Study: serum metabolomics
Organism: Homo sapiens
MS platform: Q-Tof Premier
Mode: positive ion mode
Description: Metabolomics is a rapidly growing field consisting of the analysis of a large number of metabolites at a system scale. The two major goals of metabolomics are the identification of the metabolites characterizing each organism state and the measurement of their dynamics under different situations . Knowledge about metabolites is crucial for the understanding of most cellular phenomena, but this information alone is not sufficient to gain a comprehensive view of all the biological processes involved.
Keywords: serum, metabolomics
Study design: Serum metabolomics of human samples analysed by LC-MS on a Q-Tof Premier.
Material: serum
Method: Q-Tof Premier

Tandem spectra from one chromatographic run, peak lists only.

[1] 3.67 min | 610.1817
strong (>30%): 266.9977 355.0682 610.1816
medium (5-30%): 147.0631 221.0829 281.0500 400.9832 415.0316
weak (<5%): 73.0471 184.0669 207.0331 248.9845 265.0172 267.0234 285.0171 299.0679 326.9686 327.1949 339.0471 556.3094 592.3049 592.3203

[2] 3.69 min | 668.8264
strong (>30%): 235.1060 668.8338
medium (5-30%): 120.0824 129.0999 133.0848 175.0934 177.1131 218.1473 228.0977 236.1089 244.1296 245.0877 341.1708 348.1104 454.2650 462.2102 472.2055 659.8465 660.2946 664.3267 664.5755 664.8181

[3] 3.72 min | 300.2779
strong (>30%): 58.0681 140.1435 235.1639 300.2807
medium (5-30%): 153.0887 165.0814 208.0404 209.1495 229.1323 245.0765 259.1737 261.1898 263.7289 275.1967
weak (<5%): 141.1396 208.1698 213.0785 229.1447 261.1799 263.7402 276.1949 282.0612

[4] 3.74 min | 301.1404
strong (>30%): 58.0679 140.1416 209.1501 229.1431 301.1375
medium (5-30%): 58.0759 59.0730 127.0021 141.1478 142.1474 145.0943 205.1125 236.1653 261.1846 264.2236
weak (<5%): 85.0525 276.1879

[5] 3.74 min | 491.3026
strong (>30%): 89.0602 133.0883 135.0510 137.0572 138.0648 177.1107 181.0859 249.0249 298.1039 433.2614
medium (5-30%): 87.0472 131.0717 137.0665 159.1159 163.0747 177.1246 269.1427 419.2486

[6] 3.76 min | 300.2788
strong (>30%): 58.0679 140.1421 209.1511 300.2761
medium (5-30%): 55.0565 111.0632 127.0695 134.0719 141.1495 153.0905 210.1589 229.1434 235.1650 236.1732 247.1335 261.1830 263.7405 275.1966
weak (<5%): 139.0766 219.1321 249.9860 254.1502

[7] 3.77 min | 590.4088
strong (>30%): 573.3815 590.4102
medium (5-30%): 59.0510 89.0595 103.0754 133.0856 147.1006 191.1271 205.1425 515.3433
weak (<5%): 101.0605 145.0856 161.1158 177.1113 184.0712 249.1733 263.1835 293.1972 351.2380 365.2500 395.2589 439.2911

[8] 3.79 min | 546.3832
strong (>30%): 147.1001 529.3560 546.3879
medium (5-30%): 59.0512 89.0604 103.0757 133.0863 161.1164 177.1113 191.1268 205.1435 249.1672 293.1976 307.2026 351.2376 529.4056
weak (<5%): 263.1881 307.2177 355.2409 365.2584 427.2769 471.3087

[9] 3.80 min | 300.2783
strong (>30%): 58.0677 140.1419 209.1497 235.1706
medium (5-30%): 81.0705 98.0623 123.1157 131.0901 134.0711 147.1146 191.0919 196.0874 210.1561 219.1344 229.1420 235.1563 255.7629 263.7368 275.1921 282.0562 282.0787
weak (<5%): 266.0102

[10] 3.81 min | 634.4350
strong (>30%): 617.4066 634.4351
medium (5-30%): 89.0609 133.0864 147.1001 184.0721 191.1282 616.3232
weak (<5%): 59.0521 101.0584 103.0756 177.1113 205.1440 235.1574 249.1728 263.1908 293.1933 337.2268 351.2366 497.3275 598.3134 617.9064

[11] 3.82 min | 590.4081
strong (>30%): 573.3900 590.4124
medium (5-30%): 59.0522 89.0607 103.0755 133.0857 147.1018 161.1168 177.1134 191.1276 205.1440 249.1685 293.1949 351.2391 573.3663
weak (<5%): 87.0460 145.0839 263.1837 307.2118 311.2057 369.2568 395.2782

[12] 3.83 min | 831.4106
strong (>30%): 831.4086
medium (5-30%): 258.1446 426.2301 442.2299 487.2542 706.8656 825.4128 825.7504 826.0782
weak (<5%): 216.0991 329.1552 357.1383 459.2624 469.2400 470.2181 601.2725 619.3060 652.3325 750.3823 806.9302 810.7266 825.7191

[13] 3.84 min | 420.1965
strong (>30%): 157.0603 227.1376
medium (5-30%): 141.0180 315.0825 385.1533 403.1677
weak (<5%): 85.0298 97.0293 114.0544 123.0106 129.0649 133.0879 159.0288 171.1390 199.0656 199.0779 223.0668

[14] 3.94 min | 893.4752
strong (>30%): 213.1191 349.1827 367.1997 462.2708 519.2916 867.4022 876.4429 876.9488 885.4886
medium (5-30%): 155.0841 406.2168 434.2771 519.3065 616.3370 673.8803 867.4513 876.4741 876.5022 885.4448 886.4862 886.5099 893.4659

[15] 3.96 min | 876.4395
strong (>30%): 213.1264 367.1954 434.2870 462.2669 673.3569 673.8811
medium (5-30%): 155.0766 252.1302 337.2288 349.1776 365.2180 368.1909 406.1502 463.2657 491.3078 503.2012 519.2612 519.2997 560.2571 616.3143 867.4143 876.4487

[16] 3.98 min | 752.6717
strong (>30%): 120.0787 133.0858 177.1120 221.1399 327.2099 553.2285 629.2376 657.3485 713.2897 714.3197 752.6653
medium (5-30%): 86.1016 89.0577 176.1064 203.1125 216.1080 227.1031 288.1555 428.2424 550.9949 552.2455 564.3481

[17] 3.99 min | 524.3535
strong (>30%): 73.0465 89.0598 133.0862 147.0977 164.0667 177.1126 191.1282 299.1431 313.1154 337.2240 355.1350 515.8389
medium (5-30%): 59.0521 104.1042 146.0615 148.0719 184.0755 279.1849 373.1324 400.9893 506.2782 506.3068

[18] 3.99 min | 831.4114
strong (>30%): 831.4123
medium (5-30%): 258.1443 487.2482 750.3813 806.9215 825.4052 825.7393
weak (<5%): 169.0957 329.1830 356.1533 426.2364 442.2270 452.2126 459.2545 469.2398 470.2204 683.3685 706.8655 748.8676 750.8781 792.3785 826.0732

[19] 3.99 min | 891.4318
strong (>30%): 891.4286
medium (5-30%): 235.1073
weak (<5%): 175.0833 263.1033 332.1272 341.1797 350.1301 454.2707 462.2045 490.1994 508.2101 575.2842 582.3735 804.0488 804.4055 833.9266 847.4205 852.9421 853.4284 885.4260 888.9589 889.3573

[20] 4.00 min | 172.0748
strong (>30%): 130.0639
medium (5-30%): 55.0203 77.0377 90.9054 103.0560 128.0467 142.0638 172.0746
weak (<5%): 55.0412 67.9491 73.0857 77.0444

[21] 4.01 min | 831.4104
strong (>30%): 831.4114
medium (5-30%): 258.1447 426.2373 487.2483 825.4088 825.7385
weak (<5%): 169.0966 329.1802 356.1532 357.1439 374.1636 452.2155 455.2381 469.2375 470.2222 652.3281 683.3680 706.8598 750.3797 806.9239 807.4139 826.0741

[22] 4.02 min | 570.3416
strong (>30%): 184.0733 452.2354 534.2307 552.3254 570.3480
medium (5-30%): 87.0525 89.0610 104.1054 124.9981 131.0781 209.1154 516.1942 534.1921 534.3048 534.3293 535.2161 552.3511
weak (<5%): 133.0913 412.2119

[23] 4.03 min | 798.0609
strong (>30%): 798.0553
medium (5-30%): 89.0603 133.0878 233.1708 259.1320 502.2186 541.2437 591.3443 739.3740 739.9272 791.7294
weak (<5%): 87.0597 163.1093 199.0925 258.1258

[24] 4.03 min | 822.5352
strong (>30%): 133.0826 177.1133 523.2249 787.5303
medium (5-30%): 89.0594 89.0641 145.0867 191.1293 205.1506 289.1985 488.3036 564.3707 787.4669 813.8715
weak (<5%): 101.0578

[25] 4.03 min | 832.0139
strong (>30%): 258.1451 426.2307 487.2484 618.2931 807.4259 825.7423 826.0706
medium (5-30%): 169.0975 259.1489 356.1544 357.1418 374.1636 452.2141 470.2245 554.3292 619.3008 707.3654 749.3694 750.3787 750.8699 751.3848 792.8781

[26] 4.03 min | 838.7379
strong (>30%): 838.7466
medium (5-30%): 258.1452 817.4057
weak (<5%): 89.0608 133.0847 147.0978 159.0811 169.0998 177.1128 191.1323 207.1084 257.1056 344.2350 443.1946 533.3062 576.3130 593.2556 672.4343 684.3849 803.0605 830.9136 833.0688

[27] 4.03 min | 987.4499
strong (>30%): 952.4327 952.7632 953.0847 981.7844 987.4352
medium (5-30%): 133.0857 177.1067 187.0661 219.1461 221.1411 320.2359 442.3193 498.2871 651.2689 801.3594 802.3782 886.3953 915.4814 971.4712
weak (<5%): 235.1669

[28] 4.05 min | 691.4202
strong (>30%): 89.0604 177.1128 215.1290 303.1844 413.2000 674.4260 674.4474 691.4174
medium (5-30%): 87.0407 133.0863 147.1024 191.1263 241.1510 287.1315 347.2142 391.2068 415.2502 417.2350 571.2239 631.3917 655.3257 677.0304

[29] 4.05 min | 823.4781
strong (>30%): 806.4827 823.4712
medium (5-30%): 89.0582 101.0611 103.0763 131.0644 133.0846 155.0744 177.1132 177.1268 215.1240 265.1610 309.1786 413.1770 463.2550 611.1024 720.4084 763.4581 781.4586 797.4136 805.9717 814.9445

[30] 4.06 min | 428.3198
strong (>30%): 59.0527 103.0749 131.0856 219.1578 353.2488 411.2924
medium (5-30%): 89.0581 103.0372 117.0941 129.0799 135.0814 137.1007 147.0661 161.1163 169.0995 175.1367 205.1114 254.1945 267.1393 271.1422 357.1992 411.2686

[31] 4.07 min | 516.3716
strong (>30%): 337.2517 462.2663 480.2763 499.3532 516.3696
medium (5-30%): 59.0515 89.0622 103.0401 103.0751 126.0218 147.1017 159.1174 161.1189 177.1291 205.1400 263.1838 281.1938 319.2459 355.2658 441.3010 450.2723 499.3308

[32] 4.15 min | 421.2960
strong (>30%): 59.0516 89.0609 103.0748 133.0869 147.0992 177.1121 191.1259
medium (5-30%): 73.0305 87.0478 176.1241 205.1404 242.1611 271.2096 299.1302 300.1322 315.1830 337.2261 352.0658 381.2558 398.2770 399.2600 403.2294

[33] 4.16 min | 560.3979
strong (>30%): 543.3738 560.3993
medium (5-30%): 59.0514 89.0630 103.0757 133.0867 147.1012 161.1171 191.1282 205.1422 219.1594 307.2064
weak (<5%): 101.0604 103.0380 145.0877 175.1272 249.1717 263.1853 321.2186 351.2398 383.2551 485.3378

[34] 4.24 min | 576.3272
strong (>30%): 462.2672 480.2765
medium (5-30%): 126.0219 319.2444 337.2533 355.2621 498.2811 516.2910
weak (<5%): 159.1173 161.1335 208.0654 211.1467 215.1800 309.2626 314.1351 325.2531 450.2747 478.7742 482.0451 482.1697 483.1331 483.3030

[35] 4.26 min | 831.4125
strong (>30%): 831.4107
medium (5-30%): 258.1468 740.3745 825.4083 825.7383
weak (<5%): 159.0728 169.0984 329.1779 426.2349 443.1813 455.2450 536.2737 652.3477 674.8419 683.3542 739.3505 792.3809 792.3956 801.7346 810.0882 828.7717 829.1322

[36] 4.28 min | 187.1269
strong (>30%): 55.0569 88.0228
medium (5-30%): 73.0003 83.0866 187.1238
weak (<5%): 56.0522 59.9951 90.0404 105.0468 115.0557 142.0719

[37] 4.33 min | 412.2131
strong (>30%): 79.0552 93.0712 95.0869 105.0713 117.0733 119.0844 123.0798 131.0847 135.0817 143.0838 147.1157 151.1111 167.0557 167.0894 181.1021 183.1138 195.1186 203.1078 219.1241 299.1980 317.2141 333.1837

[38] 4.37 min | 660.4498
strong (>30%): 660.4514
medium (5-30%): 177.1174
weak (<5%): 86.0973 89.0552 89.0642 103.0775 129.0919 131.0660 133.0837 145.0845 147.1020 161.1174 191.1322 199.1483 205.1465 215.1303 351.2343 459.2739 491.3090 642.2937

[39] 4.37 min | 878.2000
strong (>30%): 217.1180 705.3472 748.7067 806.3922 810.4243
medium (5-30%): 136.0764 373.2185 460.2491 489.2329 547.2668 547.2952 590.2925 617.6263 618.3184 704.3854 711.0126 711.3396 786.7195 806.4499 810.0719 810.1053 866.4423

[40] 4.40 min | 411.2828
strong (>30%): 59.0518 89.0603 155.0823 161.1096 329.2076
medium (5-30%): 73.0320 91.0536 103.0763 133.0650 137.0584 147.1040 165.0615 187.1125 192.9849 207.1217 251.1837 262.1537 313.2127 340.2098 340.2306 357.2033 393.2237

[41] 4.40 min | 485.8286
strong (>30%): 89.0608 103.0414 103.0753 117.0535 133.0855 161.0794 169.1127 177.1161 263.1474
medium (5-30%): 73.0319 145.0850 147.0669 147.1014 161.1185 205.0995 205.1068 263.1536 469.3093

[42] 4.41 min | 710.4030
strong (>30%): 710.4027
medium (5-30%): 86.0999 245.1881 386.2177 389.2357 403.2389 579.3195 588.3087 605.3130 621.8706 629.4091 630.8702 635.8540 644.8533
weak (<5%): 159.0931 173.1248 227.1740 537.2925 579.2855 601.3931 630.4324 631.3495

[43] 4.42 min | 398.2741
strong (>30%): 59.0515 117.0542 398.2741
medium (5-30%): 89.0579 175.0954 233.1415 380.1876 381.2562
weak (<5%): 59.9335 73.0660 133.0827 149.1172 175.1365 213.1294 291.1827

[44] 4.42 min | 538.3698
strong (>30%): 281.0493 282.0523 283.0477 417.0364 505.1014
medium (5-30%): 89.0596 103.0775 133.0856 147.0642 147.1043 207.0324 221.0827 235.1558 265.0215 267.0203 279.1745 328.9631 341.0216 343.0226 521.1208 521.1481 538.3640

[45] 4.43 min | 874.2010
strong (>30%): 217.1189 547.2839 618.3179 705.3541 806.4023 874.2001
medium (5-30%): 136.0762 373.2198 460.2527 590.2885 705.6783 706.0160 706.3524 743.3721 743.7093 775.3867 781.0659 781.4030 804.7457 805.0800 807.3979 866.4347

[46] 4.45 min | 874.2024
strong (>30%): 217.1194 547.2849 618.3189 705.3567 804.7500 806.4002 866.4307 874.1997
medium (5-30%): 136.0762 373.2200 460.2516 590.2901 705.6792 706.0135 706.3469 743.3734 743.7109 775.3891 781.0710 781.4031 805.0829 807.4058

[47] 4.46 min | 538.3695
strong (>30%): 281.0508 282.0503 283.0495 328.9621 417.0326 505.1083
medium (5-30%): 89.0606 133.0867 147.0658 147.1026 191.1283 207.0333 250.9797 265.0228 267.0159 279.1757 326.9729 327.9634 341.0177 343.0152 415.0388 521.1423

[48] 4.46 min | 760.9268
strong (>30%): 730.4610 760.9285
medium (5-30%): 86.0979 173.1284 201.1234 245.1872 476.2740 504.2921 605.3171 617.3753 629.8329 630.3345 638.8395 686.3760 686.8780 695.3858 702.4678 731.4708 751.9224
weak (<5%): 586.3222 639.3470 672.3735

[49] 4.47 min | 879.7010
strong (>30%): 879.6951
medium (5-30%): 136.0744 207.1114 217.1186 218.1208 460.2503 547.2784 618.3253 705.3597 706.3517 805.7566 806.4008 807.3853 875.1949 875.4520
weak (<5%): 373.2216 548.2928 703.3850 707.3526 775.8998 806.0880 867.9485

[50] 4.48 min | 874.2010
strong (>30%): 217.1188 547.2834 618.3199 705.3524 806.4000 874.1976
medium (5-30%): 136.0760 373.2191 460.2516 590.2881 705.6796 706.0146 706.3491 743.3732 743.7095 775.3840 781.0670 781.4036 804.7485 805.0832 807.3976 866.4341

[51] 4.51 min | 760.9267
strong (>30%): 730.4581 760.9272
medium (5-30%): 86.0973 159.0914 173.1286 201.1223 245.1878 476.2734 504.2919 529.2067 586.3199 605.3149 616.3269 617.3748 629.8326 638.8404 686.3711 686.8652 695.3835 702.4611 731.4578 751.9200

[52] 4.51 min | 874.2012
strong (>30%): 217.1189 547.2852 618.3209 705.3546 806.4032
medium (5-30%): 136.0764 373.2211 460.2518 590.2900 705.6811 706.0133 706.3517 743.3759 743.7109 775.3879 781.0714 781.4026 804.7495 805.0825 807.4013 866.4387 874.1990

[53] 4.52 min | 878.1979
strong (>30%): 217.1185 547.2846 618.3201 705.3492 806.3973 874.1960 874.4500
medium (5-30%): 136.0758 373.2199 460.2509 590.2898 705.6774 743.3740 743.7061 775.3854 781.0698 781.4037 804.7520 805.0817 807.3921 866.4335 869.9438

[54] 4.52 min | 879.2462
strong (>30%): 217.1192 547.2838 618.3189 705.3527 706.3535 805.4152 806.4031 807.4008 874.7007 874.9534
medium (5-30%): 136.0762 207.1125 373.2196 460.2505 548.2874 619.3245 744.0457 781.7342 805.0852 808.4102 866.4388 875.1995

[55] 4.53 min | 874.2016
strong (>30%): 217.1191 547.2853 618.3215 705.3542 806.4020
medium (5-30%): 136.0771 373.2208 460.2531 590.2893 705.6808 706.0146 706.3530 743.3761 743.7098 775.3885 781.0704 781.4047 804.7491 805.0836 807.4043 866.4396 874.1983

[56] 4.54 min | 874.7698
strong (>30%): 217.1191 547.2849 618.3209 705.3536 806.4010 807.4042
medium (5-30%): 136.0769 373.2203 460.2530 706.0146 706.3524 743.7095 744.0428 775.3866 775.8870 781.4035 781.7383 805.0838 805.4165 859.4356 866.4378 870.1982

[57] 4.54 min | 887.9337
strong (>30%): 887.9306
medium (5-30%): 207.1124 235.1059 547.2885 661.3263 705.3401 806.4021 808.3976 865.9191 872.4195 876.6712 876.9268 877.1729 877.4252 883.4234
weak (<5%): 136.0758 217.1190 460.2505 706.3497 709.3655 762.3895 872.1876

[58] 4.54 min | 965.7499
strong (>30%): 217.1182 618.3142 706.3505 806.3945 874.7003 874.9562 879.6902 879.9446
medium (5-30%): 547.2833 705.3550 706.0218 743.7081 781.7451 805.4175 807.4050 866.4383 874.4401 875.1989 919.4747 927.4576 927.9552 937.4778

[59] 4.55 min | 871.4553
strong (>30%): 347.2214 433.2630 532.2854 795.0859
medium (5-30%): 89.0610 177.1101 511.2639 707.3514 707.5373
weak (<5%): 86.1023

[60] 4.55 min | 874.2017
strong (>30%): 217.1189 547.2850 618.3204 705.3540 806.4012
medium (5-30%): 136.0771 373.2206 460.2530 590.2889 705.6803 706.0139 706.3528 743.3730 743.7081 775.3880 781.0690 781.4048 804.7485 805.0823 807.4039 866.4362 874.1965

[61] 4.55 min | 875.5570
strong (>30%): 217.1195 547.2841 618.3205 705.3545 706.3523 806.4041 807.4043
medium (5-30%): 136.0770 218.1225 460.2493 548.2855 619.3195 706.6826 707.3531 744.3752 782.0699 782.4047 805.7482 806.0825 808.4078 866.4426 870.9496

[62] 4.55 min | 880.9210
strong (>30%): 207.1124 235.1109 304.1293 705.3469 706.3595 806.4051 807.3951 876.1855 876.4462
medium (5-30%): 129.1023 136.0767 208.1178 217.1192 322.1400 619.3118 662.3276 710.3778 813.4015 833.4387 868.4493 868.9579 877.9168

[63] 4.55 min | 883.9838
strong (>30%): 207.1142 235.1092 872.6718 872.9308 873.1837 873.4257 879.6872 879.9363
medium (5-30%): 304.1313 322.1421 460.2452 640.2868 661.3333 661.8455 806.4094 857.6726 862.4199 876.4362 879.4303 880.2026 881.1374 881.3890
